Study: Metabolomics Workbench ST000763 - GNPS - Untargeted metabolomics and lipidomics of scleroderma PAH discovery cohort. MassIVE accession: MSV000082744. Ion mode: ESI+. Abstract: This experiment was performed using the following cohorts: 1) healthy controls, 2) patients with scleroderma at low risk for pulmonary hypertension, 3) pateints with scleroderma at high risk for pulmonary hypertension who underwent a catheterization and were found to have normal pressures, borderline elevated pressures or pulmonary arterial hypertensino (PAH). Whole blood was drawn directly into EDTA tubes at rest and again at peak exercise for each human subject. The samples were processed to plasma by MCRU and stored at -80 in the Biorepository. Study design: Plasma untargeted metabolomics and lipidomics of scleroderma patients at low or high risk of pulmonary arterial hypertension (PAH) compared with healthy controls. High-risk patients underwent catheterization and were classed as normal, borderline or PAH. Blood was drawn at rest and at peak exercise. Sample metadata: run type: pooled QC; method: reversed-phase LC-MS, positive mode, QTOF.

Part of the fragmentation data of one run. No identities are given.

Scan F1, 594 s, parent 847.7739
- Very strong, above 50% of base peak: 548.4756 549.4791 550.4830 601.5104 602.5139 830.7228
- Strong, 15-50%: 547.4693 575.4941 576.4975 600.5071
- Medium, 4-15%: 546.4620 551.4953 552.4969 573.4828 574.4883 603.5266 604.5289 812.7121

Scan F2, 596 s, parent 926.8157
- Very strong, above 50% of base peak: 926.8080
- Medium, 4-15%: 100.1132
- Weak, below 4%: 83.0867 622.4868 646.4911 923.8560

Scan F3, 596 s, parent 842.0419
- Very strong, above 50% of base peak: 742.9772 743.0214
- Strong, 15-50%: 88.1104 101.1101 184.0686 561.5729 577.8574

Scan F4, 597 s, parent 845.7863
- Very strong, above 50% of base peak: 547.4730 548.4759 549.4880 550.4918 572.4764 574.4920 600.5076 828.7161
- Strong, 15-50%: 545.4577 546.4608 571.4728 573.4884 576.5072 599.5039 602.5229 810.7062
- Medium, 4-15%: 261.2221 575.5034

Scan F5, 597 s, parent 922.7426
- Very strong, above 50% of base peak: 600.5085 601.5130 602.5252 603.5269 625.5131 905.7524
- Strong, 15-50%: 599.5042 622.4910 623.4987 624.5047 627.5264
- Medium, 4-15%: 287.2388 337.2752 338.2789 339.2886 574.4924 575.4984 626.5253

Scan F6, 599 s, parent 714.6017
- Very strong, above 50% of base peak: 369.3519
- Strong, 15-50%: 714.6063
- Medium, 4-15%: 135.1166 149.1349 367.3313

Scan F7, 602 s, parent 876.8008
- Very strong, above 50% of base peak: 876.7919
- Strong, 15-50%: 100.1134
- Weak, below 4%: 83.0866 598.4843 620.4729

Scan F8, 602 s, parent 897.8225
- Very strong, above 50% of base peak: 598.4910 599.5034 600.5056 602.5216 880.7454
- Strong, 15-50%: 597.4881 601.5195
- Medium, 4-15%: 261.2220 337.2746 339.2903 574.4905 575.5035 576.5071 604.5376 624.5075 626.5212 862.7356

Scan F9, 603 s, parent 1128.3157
- Very strong, above 50% of base peak: 1128.3140
- Strong, 15-50%: 429.0871
- Medium, 4-15%: 221.0843 281.0527 355.0682 503.1067
- Weak, below 4%: 147.0640 207.0308 295.1023 341.0159 369.1233 400.9833 415.0384 577.1306 651.1522 1111.2966

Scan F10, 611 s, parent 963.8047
- Very strong, above 50% of base peak: 963.8176
- Strong, 15-50%: 878.7289
- Medium, 4-15%: 601.5220 903.7604 905.7579
- Weak, below 4%: 59.0599 879.7552

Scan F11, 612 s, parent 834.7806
- Very strong, above 50% of base peak: 535.4722 537.4879 561.4882 575.5036
- Strong, 15-50%: 547.4724 549.4886 563.5035 589.5182
- Medium, 4-15%: 577.5204 817.7260

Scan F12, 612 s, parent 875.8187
- Very strong, above 50% of base peak: 575.4961 576.5038 577.5116 578.5176 579.5273 601.5103 602.5147 858.7564
- Strong, 15-50%: 574.4895 580.5278 600.5069
- Medium, 4-15%: 340.2936 573.4875 599.5066 603.5257 604.5236 840.7434 857.7477

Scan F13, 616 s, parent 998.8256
- Very strong, above 50% of base peak: 998.8207
- Strong, 15-50%: 653.5518
- Medium, 4-15%: 651.5397 981.7905
- Weak, below 4%: 116.1423 601.6106 625.5083 627.5236 677.5588 697.5207 699.5287 725.5549 881.8496 893.8545 899.7720 899.8710 981.8494 995.6068

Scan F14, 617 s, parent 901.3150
- Very strong, above 50% of base peak: 578.5214 579.5222
- Strong, 15-50%: 577.5175 600.5110 601.5080 603.5303 626.5213 627.5312 883.7555 901.3124
- Medium, 4-15%: 576.5038 580.5311 596.8577 599.4985 602.5195 604.5299 605.5352 612.8811

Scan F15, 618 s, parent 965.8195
- Very strong, above 50% of base peak: 965.8292
- Medium, 4-15%: 59.0621 603.5295 880.7383 905.6907 948.6980 948.8284
- Weak, below 4%: 134.0733 948.7654

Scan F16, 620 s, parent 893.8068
- Very strong, above 50% of base peak: 858.7036
- Strong, 15-50%: 88.1209 100.1130 806.5942 810.5768
- Medium, 4-15%: 88.0785

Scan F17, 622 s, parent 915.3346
- Very strong, above 50% of base peak: 611.8807 915.3339
- Strong, 15-50%: 610.8737 612.8868
- Medium, 4-15%: 609.8683 613.8915

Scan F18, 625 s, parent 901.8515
- Very strong, above 50% of base peak: 600.5076 601.5186 602.5211 603.5345 604.5374 884.7781
- Strong, 15-50%: 578.5232 599.5043 628.5386
- Medium, 4-15%: 263.2376 576.5067 577.5197 605.5516 606.5532 627.5350 866.7693

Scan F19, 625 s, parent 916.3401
- Very strong, above 50% of base peak: 611.8798 916.3408
- Strong, 15-50%: 612.8859 613.8886
- Medium, 4-15%: 610.8693

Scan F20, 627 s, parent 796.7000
- Very strong, above 50% of base peak: 796.7047
- Strong, 15-50%: 100.1128 523.4748 551.5000
- Medium, 4-15%: 184.0737 495.4477 579.5307
- Weak, below 4%: 83.0910 367.1948 369.3587

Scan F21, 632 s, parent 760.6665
- Very strong, above 50% of base peak: 184.0737
- Strong, 15-50%: 88.0772
- Medium, 4-15%: 88.1154

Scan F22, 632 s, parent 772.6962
- Very strong, above 50% of base peak: 772.6945
- Strong, 15-50%: 100.1134
- Medium, 4-15%: 343.1862
- Weak, below 4%: 184.0725 344.1904 344.2208 369.3405

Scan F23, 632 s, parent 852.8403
- Very strong, above 50% of base peak: 552.5076 553.5104 578.5231 579.5268
- Strong, 15-50%: 551.5019 577.5193
- Medium, 4-15%: 550.4906 607.5580

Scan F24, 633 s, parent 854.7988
- Very strong, above 50% of base peak: 854.8005
- Strong, 15-50%: 554.5131 579.5266 580.5307 581.5336
- Medium, 4-15%: 552.5088 553.5087 555.5152 578.5315
- Weak, below 4%: 523.4663 525.4797 550.4852 551.5038 577.5225 578.5080 583.5536 608.5443 609.5638

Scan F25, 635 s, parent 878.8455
- Very strong, above 50% of base peak: 577.5153 578.5228 579.5267 604.5391 605.5425
- Strong, 15-50%: 576.5070 580.5387 581.5422 603.5356
- Medium, 4-15%: 575.5039 861.7783

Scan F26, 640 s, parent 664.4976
- Very strong, above 50% of base peak: 369.3513
- Strong, 15-50%: 440.2072 496.2676 608.3951
- Medium, 4-15%: 88.1115 259.2485 552.3284 629.5376

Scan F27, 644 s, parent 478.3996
- Very strong, above 50% of base peak: 88.1130
- Medium, 4-15%: 88.0771

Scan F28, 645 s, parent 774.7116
- Very strong, above 50% of base peak: 774.7096
- Strong, 15-50%: 100.1107 184.0724

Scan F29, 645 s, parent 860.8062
- Very strong, above 50% of base peak: 587.5349 860.7982
- Strong, 15-50%: 561.5135 561.5474 563.5426 601.5210
- Medium, 4-15%: 537.5262 563.5078 565.5406 573.4852 575.5189 589.5589 759.5750 800.5981 843.7704 843.8441
- Weak, below 4%: 565.5724 843.8050

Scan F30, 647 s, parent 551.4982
- Very strong, above 50% of base peak: 551.5009
- Medium, 4-15%: 495.2767

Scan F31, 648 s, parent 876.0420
- Very strong, above 50% of base peak: 575.5104 576.5115 578.5209 602.5234
- Strong, 15-50%: 577.5220 601.5157
- Medium, 4-15%: 578.5801 580.5370 602.5745 602.6310 603.5271 604.5453 858.7453 858.7772 858.8134

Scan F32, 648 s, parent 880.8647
- Very strong, above 50% of base peak: 578.5218 579.5286 580.5374 581.5418 606.5546 607.5618
- Strong, 15-50%: 551.5033 577.5166 605.5511

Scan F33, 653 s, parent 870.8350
- Very strong, above 50% of base peak: 581.5408 582.5450
- Strong, 15-50%: 573.4860 575.4996 579.5320 580.5403 583.5461 597.4904 853.7379
- Medium, 4-15%: 581.5726 599.4921 783.5656 853.6986

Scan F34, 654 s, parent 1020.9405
- Very strong, above 50% of base peak: 1020.9537
- Strong, 15-50%: 369.3522 370.3561
- Weak, below 4%: 738.7022

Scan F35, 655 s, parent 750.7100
- Very strong, above 50% of base peak: 750.7129
- Strong, 15-50%: 100.1127
- Medium, 4-15%: 88.1135 370.3584
- Weak, below 4%: 83.0870 321.2085 369.3508 381.2354 663.4530

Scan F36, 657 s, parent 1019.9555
- Very strong, above 50% of base peak: 1019.9520
- Strong, 15-50%: 369.3515
- Weak, below 4%: 737.6987 937.8134

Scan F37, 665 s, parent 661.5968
- Very strong, above 50% of base peak: 661.5918
- Strong, 15-50%: 562.3942
- Medium, 4-15%: 293.2472
- Weak, below 4%: 369.3631

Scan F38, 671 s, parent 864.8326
- Very strong, above 50% of base peak: 565.5539 591.5684
- Strong, 15-50%: 563.5356 577.5200 847.8069
- Medium, 4-15%: 579.5414 593.5830 605.5416

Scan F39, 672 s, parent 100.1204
- Very strong, above 50% of base peak: 55.0577 83.0874
- Medium, 4-15%: 53.0415

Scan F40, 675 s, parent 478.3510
- Very strong, above 50% of base peak: 88.1136
- Medium, 4-15%: 88.0771

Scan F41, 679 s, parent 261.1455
- Very strong, above 50% of base peak: 98.9753 160.0384
- Strong, 15-50%: 99.9833 140.0016 141.0039 156.9716 158.9921 159.0312 159.9988 201.0092 242.9775
- Medium, 4-15%: 141.0462 142.0322 159.9792 160.0076 200.9308 201.0546 201.0688

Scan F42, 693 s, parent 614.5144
- Very strong, above 50% of base peak: 614.5178
- Strong, 15-50%: 100.1131 579.3771
- Medium, 4-15%: 267.0002 281.0148 295.0298 563.3448
- Weak, below 4%: 83.0868 252.9865 309.0485 309.0895 459.0071 549.3247 561.3601 597.2603 597.3818 597.4374 597.4698

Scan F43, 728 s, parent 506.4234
- Very strong, above 50% of base peak: 116.1446
- Strong, 15-50%: 506.4238
- Medium, 4-15%: 88.1124 102.1292 116.1099 407.2222 407.2763 423.2032 423.2526 446.0912 453.2153

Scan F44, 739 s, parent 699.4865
- Very strong, above 50% of base peak: 699.4944
- Strong, 15-50%: 579.5329 601.5200
- Weak, below 4%: 639.1552

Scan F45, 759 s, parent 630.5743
- Very strong, above 50% of base peak: 100.1134 570.3025
- Strong, 15-50%: 100.1199 552.3023 570.3260
- Medium, 4-15%: 240.1444 613.4567

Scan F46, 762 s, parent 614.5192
- Very strong, above 50% of base peak: 614.5170
- Strong, 15-50%: 100.1131
- Medium, 4-15%: 281.0165 563.3464 579.3740 597.3885
- Weak, below 4%: 83.0868 252.9852 266.9994 295.0335 309.0487 549.3397 551.3131 597.4570

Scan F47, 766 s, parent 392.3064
- Very strong, above 50% of base peak: 149.0234
- Strong, 15-50%: 150.0268
- Medium, 4-15%: 167.0339 168.0366 271.9403 280.1628 296.9155 314.9249 331.9529

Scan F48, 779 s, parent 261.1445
- Very strong, above 50% of base peak: 98.9764
- Strong, 15-50%: 99.9790 140.0031 141.0053 158.9978 159.0299 160.0005 201.0242 201.0658 242.9731
- Medium, 4-15%: 140.9613 142.0351 160.0395 180.9812 200.9216

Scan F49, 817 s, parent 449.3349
- Very strong, above 50% of base peak: 449.3365
- Strong, 15-50%: 59.0634
- Medium, 4-15%: 350.3450 389.0170
- Weak, below 4%: 366.2088 414.9602

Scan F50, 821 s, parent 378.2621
- Very strong, above 50% of base peak: 279.0939
- Strong, 15-50%: 256.9642 257.9669 378.2605
- Medium, 4-15%: 100.1137 201.0453 297.0087 317.9110 318.0319

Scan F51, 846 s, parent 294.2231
- Very strong, above 50% of base peak: 113.9510 131.9606 161.0956 174.0091 294.2241
- Strong, 15-50%: 100.1144 172.9905 203.1068 216.9756 221.1190 234.0501 234.0679 252.1727 277.1858
- Medium, 4-15%: 151.0500 155.9979 157.0520 210.1206

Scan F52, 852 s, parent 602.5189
- Very strong, above 50% of base peak: 88.1128 602.5183
- Strong, 15-50%: 88.0774
- Medium, 4-15%: 100.1146 525.2139 537.2562 555.2686

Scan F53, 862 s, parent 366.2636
- Very strong, above 50% of base peak: 279.0936
- Strong, 15-50%: 88.1135
- Medium, 4-15%: 201.0461

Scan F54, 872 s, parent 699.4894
- Very strong, above 50% of base peak: 699.4918
- Strong, 15-50%: 579.5317 601.5141

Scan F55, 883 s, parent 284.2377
- Very strong, above 50% of base peak: 88.1135
- Strong, 15-50%: 179.9941 183.1154 224.0420
- Medium, 4-15%: 100.1141 102.9679 114.9634 163.9670 164.0024 164.0263 181.0160 199.1799 199.9634 201.1629 224.0208 239.1508 242.1478 267.1459

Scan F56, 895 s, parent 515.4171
- Very strong, above 50% of base peak: 455.2244 515.4147
- Strong, 15-50%: 143.0164 329.2141 437.2152
- Medium, 4-15%: 55.0209 115.0227 413.2672

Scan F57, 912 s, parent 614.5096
- Very strong, above 50% of base peak: 614.5160
- Strong, 15-50%: 100.1130
- Medium, 4-15%: 281.0122 563.3453 579.3727
- Weak, below 4%: 83.0866 252.9821 267.0000 295.0313 309.0458 521.2598 549.3252 597.3820 597.4556

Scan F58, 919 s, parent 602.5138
- Very strong, above 50% of base peak: 88.1137
- Strong, 15-50%: 88.0778
- Medium, 4-15%: 525.2236 537.2501

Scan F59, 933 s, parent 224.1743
- Very strong, above 50% of base peak: 163.9689 224.1764
- Strong, 15-50%: 119.9784 122.9413 150.0257 164.9922 182.1290
- Medium, 4-15%: 63.9303 107.9680 123.9658 182.9784
- Weak, below 4%: 78.9534 122.0700 167.9943

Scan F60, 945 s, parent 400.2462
- Very strong, above 50% of base peak: 88.1138
- Strong, 15-50%: 74.0986 88.0775 339.9762 400.2480
- Medium, 4-15%: 128.9559 220.9149 279.9198 279.9333 295.9754 338.9689

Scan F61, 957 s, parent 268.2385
- Very strong, above 50% of base peak: 143.1557 268.2372
- Strong, 15-50%: 84.0825 126.0927 152.1070 167.1564 185.1799 209.1648 251.1831
- Medium, 4-15%: 59.0509 88.1134 108.0821 125.1063 149.0244 184.1050 226.1549 226.1682 251.1534

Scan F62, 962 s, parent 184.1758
- Very strong, above 50% of base peak: 101.1099
- Strong, 15-50%: 82.9994 84.0819 142.0967
- Medium, 4-15%: 59.0672 101.0097 101.9524 123.9518 141.9655 142.9771

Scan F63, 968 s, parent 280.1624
- Very strong, above 50% of base peak: 98.9761 202.0502
- Strong, 15-50%: 99.9787 149.0228 150.0272 158.9964 159.0337 160.0022 160.0367 201.0462 220.0573 238.1548 280.1651
- Medium, 4-15%: 160.9879 196.1070 219.9640 220.0268 220.0937

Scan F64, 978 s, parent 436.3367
- Very strong, above 50% of base peak: 149.0219 263.0544 271.9771 391.2871
- Strong, 15-50%: 205.0105 213.9344
- Medium, 4-15%: 88.1126 221.0081 279.1612 332.0370

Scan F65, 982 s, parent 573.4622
- Very strong, above 50% of base peak: 573.4677
- Strong, 15-50%: 59.0627
- Medium, 4-15%: 252.9828 453.1721 513.1816
- Weak, below 4%: 183.1466

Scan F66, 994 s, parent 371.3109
- Very strong, above 50% of base peak: 59.0640 371.3113
- Strong, 15-50%: 88.1138 100.1144 129.0546 266.9998 267.0164
- Medium, 4-15%: 105.0313 224.1455 244.9895

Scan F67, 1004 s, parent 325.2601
- Very strong, above 50% of base peak: 88.1138 264.9858
- Strong, 15-50%: 220.9706 222.9740 223.1088 238.1555 242.1911 325.2619
- Medium, 4-15%: 139.0150 196.1422 224.1098 265.0085 265.0227

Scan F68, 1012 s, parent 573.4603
- Very strong, above 50% of base peak: 573.4667
- Strong, 15-50%: 59.0633
- Medium, 4-15%: 513.1852 513.2331
- Weak, below 4%: 261.1047 453.1904

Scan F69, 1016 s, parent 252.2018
- Very strong, above 50% of base peak: 126.0666 168.1136 210.1599 235.1688
- Strong, 15-50%: 150.0266 151.0865
- Medium, 4-15%: 88.1147 101.0599 102.1288 109.0415 123.0547 149.0235 169.0988 179.1060 191.9288 193.0066 210.1225

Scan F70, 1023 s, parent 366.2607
- Very strong, above 50% of base peak: 279.0936
- Strong, 15-50%: 88.1134
- Medium, 4-15%: 201.0463 366.2639

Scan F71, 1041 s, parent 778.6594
- Very strong, above 50% of base peak: 743.6218 778.6590
- Strong, 15-50%: 221.0486 473.3308
- Medium, 4-15%: 116.1449 461.2924 725.6146 761.6306

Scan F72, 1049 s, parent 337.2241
- Very strong, above 50% of base peak: 337.2210
- Strong, 15-50%: 186.9931 216.9513 254.1490
- Medium, 4-15%: 59.0623 88.1129 100.1141 107.9679 128.9539 232.9723 236.1385 238.1559 276.9547 279.0928
- Weak, below 4%: 84.0822 98.9751 208.1485 277.9606

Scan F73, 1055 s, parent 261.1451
- Very strong, above 50% of base peak: 98.9763
- Strong, 15-50%: 99.9798 140.0029 141.0043 158.9975 159.0318 160.0345 200.9654 201.0188 201.0649 242.9728
- Medium, 4-15%: 54.9866 142.0350 156.9691 159.9664 159.9978 201.0993 220.0960

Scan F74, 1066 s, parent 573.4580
- Very strong, above 50% of base peak: 59.0638
- Strong, 15-50%: 261.1113
